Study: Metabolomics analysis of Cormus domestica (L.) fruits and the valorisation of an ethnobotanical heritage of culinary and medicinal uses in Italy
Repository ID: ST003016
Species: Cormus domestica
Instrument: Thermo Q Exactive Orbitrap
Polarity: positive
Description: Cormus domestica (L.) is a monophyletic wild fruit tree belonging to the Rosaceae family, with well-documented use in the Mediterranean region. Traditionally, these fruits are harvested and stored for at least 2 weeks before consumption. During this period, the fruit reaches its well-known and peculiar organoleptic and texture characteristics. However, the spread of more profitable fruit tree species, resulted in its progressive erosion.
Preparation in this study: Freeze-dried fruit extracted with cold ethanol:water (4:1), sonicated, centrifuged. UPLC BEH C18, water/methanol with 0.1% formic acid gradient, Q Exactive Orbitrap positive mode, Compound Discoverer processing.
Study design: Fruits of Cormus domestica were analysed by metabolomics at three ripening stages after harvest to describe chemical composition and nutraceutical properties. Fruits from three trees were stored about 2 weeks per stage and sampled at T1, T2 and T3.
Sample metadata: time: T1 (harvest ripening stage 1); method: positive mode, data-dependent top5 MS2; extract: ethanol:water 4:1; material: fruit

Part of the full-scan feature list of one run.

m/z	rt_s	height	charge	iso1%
308.1852	517	1.0e6	-	-
330.1674	517	6.8e5	-	-
134.9963	518	6.9e6	-	-
337.1044	518	8.1e5	-	-
253.1408	519	5.8e6	1	14
231.1589	519	1.9e6	-	-
281.1722	519	1.1e6	-	-
247.1666	519	6.8e5	-	-
299.1617	520	6.5e6	-	-
335.2191	520	3.9e6	1	21
141.9584	520	3.4e6	-	-
221.1171	520	2.8e6	-	-
129.1272	520	2.5e6	-	-
274.2739	520	1.8e6	-	-
129.9796	520	1.7e6	-	-
277.1792	520	1.7e6	-	-
309.2052	520	1.2e6	-	-
313.2370	520	9.5e5	-	-
361.2346	520	9.2e5	-	-
327.1566	520	8.1e5	-	-
319.1513	520	8.1e5	-	-
301.1322	520	6.2e5	-	-
467.2615	520	5.9e5	-	-
199.1691	521	5.3e6	-	-
111.1167	521	4.2e6	-	-
348.3259	521	4.1e6	-	-
217.1796	521	1.4e6	-	-
267.1565	521	1.3e6	-	-
349.1983	521	1.1e6	-	-
318.3001	521	6.8e5	-	-
251.1979	521	1.8e6	-	-
393.2245	521	7.4e5	-	-
132.9581	523	5.5e6	-	-
172.1694	523	2.9e6	-	-
290.2840	523	1.7e6	-	-
362.3052	524	6.2e5	-	-
393.2609	524	5.6e5	-	-
338.2606	525	1.7e6	-	-
317.2086	525	1.3e6	-	-
272.2582	525	8.1e5	-	-
340.2578	525	6.4e5	-	-
119.0852	526	7.0e6	1	9
446.2535	526	6.4e6	1	23
462.2483	526	6.0e6	1	25
444.2377	526	5.7e6	1	29
281.1382	526	3.7e6	-	-
867.3710	526	3.6e6	1	52
846.4416	526	3.5e6	1	59
515.1360	526	1.5e6	-	-
107.0854	526	1.2e6	-	-
525.1266	526	1.2e6	-	-
458.2531	526	9.1e5	-	-
329.2298	526	8.0e5	-	-
490.2793	526	7.3e5	-	-
502.2797	526	6.2e5	-	-
135.0802	527	4.8e6	-	-
243.0958	527	4.0e6	2	31
499.1635	527	3.4e6	1	26
488.3003	527	2.5e6	1	33
523.1301	527	1.9e6	-	-
505.1806	527	1.7e6	-	-
227.0823	527	1.2e6	-	-
236.0880	527	1.1e6	-	-
483.1862	527	1.0e6	-	-
247.5960	527	1.0e6	-	-
299.1488	527	9.9e5	-	-
109.2971	527	5.8e5	-	-
397.2005	527	5.6e5	-	-
614.4411	528	2.2e6	-	-
270.2789	528	8.5e5	-	-
228.2320	528	6.3e5	-	-
274.2738	529	8.9e5	-	-
211.1691	529	7.5e5	-	-
348.3258	529	5.4e6	1	27
173.9847	529	4.7e6	-	-
318.2789	529	2.0e6	-	-
251.1251	529	9.6e5	-	-
233.1509	529	7.1e5	-	-
166.9847	530	2.3e6	-	-
207.1351	530	1.8e6	-	-
249.1459	530	1.8e6	-	-
227.1640	530	1.4e6	-	-
186.2214	530	1.3e6	-	-
419.2400	530	1.2e6	-	-
221.1509	530	8.8e5	-	-
185.1534	530	7.9e5	-	-
167.1428	530	6.1e5	-	-
252.2295	531	6.0e6	1	17
144.9480	531	2.9e6	-	-
212.2370	531	1.6e6	-	-
263.1978	531	1.3e6	-	-
563.3761	531	5.8e5	-	-
335.2190	532	2.1e6	-	-
223.1665	532	1.7e6	-	-
301.2848	532	1.3e6	-	-
295.2265	532	1.3e6	-	-
333.2034	532	1.2e6	-	-
243.1355	532	6.4e5	-	-
165.1636	532	5.2e5	-	-
323.2191	533	3.8e6	1	18
296.2195	533	3.2e6	-	-
527.3341	533	3.0e6	-	-
228.1958	533	1.7e6	-	-
330.2636	533	5.8e5	-	-
183.1741	533	5.6e5	-	-
219.1366	533	5.3e5	-	-
186.1851	533	1.7e6	-	-
267.1565	533	1.4e6	-	-
208.1669	533	7.1e5	-	-
241.1770	534	1.3e6	-	-
361.1982	534	1.1e6	-	-
219.1952	534	7.9e5	-	-
302.2836	534	6.1e5	-	-
90.9765	535	4.6e6	-	-
254.2476	535	4.5e6	-	-
88.1120	535	3.4e6	-	-
271.2265	535	3.0e6	1	19
237.1457	535	1.5e6	-	-
247.1666	535	1.2e6	-	-
265.1408	535	8.5e5	-	-
367.2454	535	7.2e5	-	-
211.2054	535	6.4e5	-	-
239.2003	535	5.7e5	-	-
193.1949	535	5.4e5	-	-
219.0263	535	5.4e5	-	-
134.9963	536	6.8e6	-	-
257.2108	536	1.5e6	-	-
321.2399	536	5.8e5	-	-
377.2295	536	5.6e5	-	-
125.9861	537	4.3e6	-	-
265.1772	537	1.8e6	1	15
173.0781	537	1.1e6	-	-
249.1823	537	6.2e6	-	-
221.1171	537	4.1e6	-	-
294.2062	537	3.4e6	-	-
338.2605	537	2.1e6	-	-
347.1251	537	1.5e6	-	-
337.2348	537	1.3e6	-	-
191.1792	537	1.1e6	-	-
198.1850	537	1.0e6	-	-
153.1272	537	8.1e5	-	-
161.0959	537	7.7e5	-	-
135.1166	537	7.2e5	-	-
331.1878	537	6.9e5	-	-
243.1953	537	5.5e5	-	-
283.1878	538	1.5e6	-	-
251.1615	538	1.3e6	-	-
229.1796	538	7.3e5	-	-
259.1302	538	6.8e5	-	-
319.2242	539	6.7e6	1	19
230.2477	539	5.9e6	-	-
297.2423	539	3.2e6	1	22
289.1796	539	9.4e5	-	-
365.2295	539	6.4e5	-	-
149.0960	540	6.6e6	-	-
359.2401	540	5.1e6	-	-
453.1671	540	3.6e6	1	27
354.2847	540	3.6e6	-	-
119.0853	540	1.0e6	-	-
135.0803	540	8.0e5	-	-
281.1378	540	5.4e5	-	-
409.2559	541	8.2e5	-	-
363.2503	541	7.2e5	-	-
318.2789	541	4.6e6	-	-
219.1741	541	9.7e5	-	-
340.2579	541	9.6e5	-	-
227.1640	541	6.8e5	-	-
225.1457	541	6.7e5	-	-
249.1821	542	6.0e6	-	-
338.2609	542	2.9e6	-	-
259.1665	542	1.4e6	-	-
333.2033	542	1.2e6	-	-
209.1534	542	1.2e6	-	-
269.1718	542	8.5e5	-	-
348.3256	543	4.8e6	1	23
212.2369	543	3.3e6	-	-
91.0524	543	2.6e6	-	-
311.1611	543	1.3e6	-	-
191.1792	543	1.1e6	-	-
76.3244	543	1.0e6	-	-
223.2054	543	1.0e6	-	-
209.1898	543	9.8e5	-	-
513.2304	543	9.6e5	-	-
145.0494	544	3.9e6	-	-
76.0737	544	3.6e6	-	-
141.9584	544	2.6e6	-	-
134.0963	544	1.9e6	-	-
221.1897	544	8.7e5	-	-
241.1772	545	4.6e6	-	-
183.1352	545	2.3e6	-	-
270.2424	545	5.9e5	-	-
471.3466	546	5.7e6	1	33
453.3359	546	2.0e6	-	-
292.2244	546	1.7e6	-	-
339.2146	546	1.0e6	-	-
221.1172	546	9.9e5	-	-
309.2051	546	9.9e5	-	-
302.2841	547	3.0e6	-	-
325.1983	547	2.9e6	-	-
272.2583	547	1.8e6	-	-
140.0680	547	1.7e6	-	-
267.1564	547	1.5e6	-	-
405.2611	547	7.0e5	-	-
338.2604	548	2.7e6	1	24
349.0598	548	1.2e6	-	-
173.9848	549	4.1e6	-	-
257.1509	549	2.6e6	-	-
141.9584	549	2.5e6	-	-
267.1929	549	9.3e5	-	-
290.2840	550	2.4e6	-	-
365.1357	550	1.9e6	-	-
331.1877	550	1.6e6	-	-
337.0747	550	7.8e5	-	-
163.0752	550	6.3e5	-	-
321.2401	550	6.0e5	-	-
161.0959	551	1.7e6	-	-
355.2453	551	1.6e6	-	-
173.0782	551	1.2e6	-	-
323.2555	551	7.5e5	-	-
283.2261	551	6.1e5	-	-
421.2922	552	6.2e5	-	-
397.2558	552	5.3e5	-	-
337.1990	552	5.2e5	-	-
118.9789	553	5.7e6	-	-
437.1931	553	5.4e6	1	26
415.2111	553	7.6e5	-	-
267.1565	553	4.1e6	1	13
361.1981	553	1.7e6	-	-
353.2299	553	9.2e5	-	-
245.1746	553	8.6e5	-	-
285.2422	553	6.4e5	-	-
293.2088	554	2.7e6	1	15
311.2211	554	1.4e6	-	-
287.1980	554	1.2e6	-	-
343.2953	555	5.2e6	-	-
365.2772	555	4.7e6	-	-
249.1848	555	4.0e6	1	22
333.2035	555	2.3e6	1	19
271.1666	555	2.2e6	-	-
301.1773	555	1.3e6	-	-
378.3211	555	9.6e5	-	-
119.0854	555	8.6e5	-	-
383.2768	555	6.0e5	-	-
274.2739	555	5.4e5	-	-
306.2790	556	7.0e6	1	21
281.1722	556	1.6e6	-	-
285.2036	556	1.2e6	-	-
330.2637	557	4.2e6	1	19
295.2267	557	3.5e6	1	17
309.2035	557	2.8e6	-	-
256.2633	557	1.4e6	-	-
357.2012	557	1.1e6	-	-
277.2149	557	1.0e6	-	-
309.2420	557	7.2e5	-	-
155.1428	557	6.2e5	-	-
397.1899	557	5.8e5	-	-
219.1742	558	1.3e6	-	-
393.2609	558	1.0e6	-	-
191.0854	558	4.1e6	1	13
227.1640	558	1.9e6	-	-
277.1198	558	1.7e6	-	-
292.2246	558	9.8e5	-	-
195.1379	558	8.0e5	-	-
221.1509	559	2.4e6	-	-
225.1822	559	1.2e6	-	-
457.2770	559	7.9e5	-	-
271.2266	559	6.9e5	-	-
349.2347	560	1.7e6	1	19
187.1327	560	1.0e6	-	-
104.1069	560	6.4e5	-	-
327.2522	560	6.3e5	-	-
173.1171	560	5.4e5	-	-
163.0752	561	4.4e6	1	10
318.3154	561	3.3e6	-	-
381.2610	561	2.0e6	1	18
343.1539	561	1.5e6	1	27
289.2137	561	1.4e6	-	-
338.2664	561	1.3e6	-	-
267.2317	561	8.8e5	-	-
360.1803	561	5.7e5	-	-
273.1460	562	3.4e6	-	-
195.1017	562	3.2e6	-	-
379.2453	562	2.5e6	1	22
200.2007	562	2.0e6	-	-
185.0571	562	9.0e5	-	-
177.0909	562	7.7e5	-	-
268.1906	562	6.9e5	-	-
161.0959	562	2.9e6	1	12
487.3415	562	2.1e6	1	34
469.3308	562	1.2e6	-	-
294.2407	562	7.2e5	-	-
367.2455	562	5.6e5	-	-
115.0388	562	5.3e5	-	-
347.2191	562	5.3e5	-	-
201.0884	563	4.0e6	-	-
159.1167	563	2.8e6	1	14
255.1928	563	1.8e6	-	-
305.1507	563	1.3e6	-	-
177.1272	563	1.1e6	-	-
349.1409	563	9.1e5	-	-
175.1116	563	8.4e5	-	-
193.1225	563	5.6e5	-	-
173.9848	564	3.8e6	-	-
273.1823	564	1.3e6	-	-
251.1638	565	1.4e6	-	-
255.2428	565	1.4e6	-	-
292.2245	565	7.7e5	-	-
277.2247	565	6.5e5	-	-
141.9584	566	2.4e6	-	-
98.9840	566	1.3e6	-	-
137.0596	566	6.4e5	-	-
579.2924	566	5.9e6	-	-
363.1111	566	1.7e6	-	-
205.0858	567	5.4e6	-	-
317.1147	567	4.1e6	-	-
324.2166	567	3.4e6	-	-
338.2322	567	3.0e6	-	-
286.2739	567	1.4e6	-	-
369.1281	567	1.2e6	-	-
361.1983	567	1.1e6	-	-
223.0962	567	1.0e6	-	-
511.3392	567	8.3e5	-	-
135.0802	567	8.1e5	-	-
191.1428	567	7.7e5	-	-
278.2477	568	9.4e5	-	-
280.2610	569	5.6e6	1	14
349.2711	569	4.7e6	1	23
333.2034	569	1.2e6	-	-
240.2684	569	1.1e6	-	-
211.1091	569	9.9e5	-	-
309.2785	569	9.0e5	-	-
281.2087	569	5.9e5	-	-
318.2401	570	4.6e6	1	18
313.1432	570	2.5e6	1	24
326.2453	570	2.0e6	-	-
296.2583	570	1.5e6	-	-
271.2201	570	1.1e6	-	-
338.2663	570	6.5e6	1	20
295.1668	570	1.5e6	-	-
329.3159	570	6.8e5	-	-
259.1902	571	3.2e6	-	-
323.2191	571	1.3e6	-	-
310.2007	571	1.1e6	-	-
403.2814	571	9.6e5	-	-
352.2475	571	8.5e5	-	-
317.1147	572	6.3e6	1	17
324.2165	572	4.5e6	1	19
338.2321	572	4.5e6	1	18
363.1111	572	2.5e6	1	19
310.2350	572	2.2e6	-	-
369.1281	572	2.0e6	-	-
288.2532	572	1.3e6	-	-
121.0283	572	1.2e6	-	-
387.0775	572	1.1e6	-	-
307.2243	572	1.0e6	-	-
217.1043	572	9.9e5	-	-
379.0833	572	9.1e5	-	-
395.1378	572	8.0e5	-	-
389.0744	572	7.3e5	-	-
407.2036	572	6.5e5	-	-
355.2838	572	6.2e5	-	-
251.2003	573	6.5e6	1	18
377.2659	573	2.6e6	1	23
347.2553	573	1.7e6	-	-
191.1792	573	1.3e6	-	-
283.1878	573	9.4e5	-	-
339.2505	574	7.1e5	-	-
315.1935	574	2.0e6	-	-
346.3099	574	1.8e6	-	-
366.2920	574	8.9e5	-	-
258.2790	575	5.5e6	-	-
348.3257	575	5.3e6	-	-
265.1771	575	1.6e6	-	-
293.2448	575	1.5e6	-	-
359.2547	575	8.9e5	-	-
337.2723	575	5.6e5	-	-
317.2085	576	5.2e6	1	21
277.2161	576	4.2e6	-	-
361.2216	576	4.1e6	-	-
91.0543	576	3.8e6	-	-
91.0525	576	2.0e6	-	-
83.0816	576	1.9e6	-	-
337.1768	576	9.1e5	-	-
222.1826	577	4.7e6	-	-
293.1722	577	3.2e6	-	-
333.2031	577	2.0e6	-	-
261.1825	577	5.5e5	-	-
295.1879	578	5.5e6	-	-
291.1931	578	1.5e6	-	-
293.2087	578	6.3e6	1	20
285.2423	578	2.7e6	1	17
271.2266	578	1.4e6	-	-
141.9584	579	2.1e6	-	-
284.3311	579	1.5e6	-	-
287.1981	580	1.4e6	-	-
297.2038	580	7.7e5	-	-
423.3080	580	7.2e5	-	-
377.2297	580	5.4e5	-	-
365.2660	581	4.1e6	1	19
473.3622	581	2.2e6	-	-
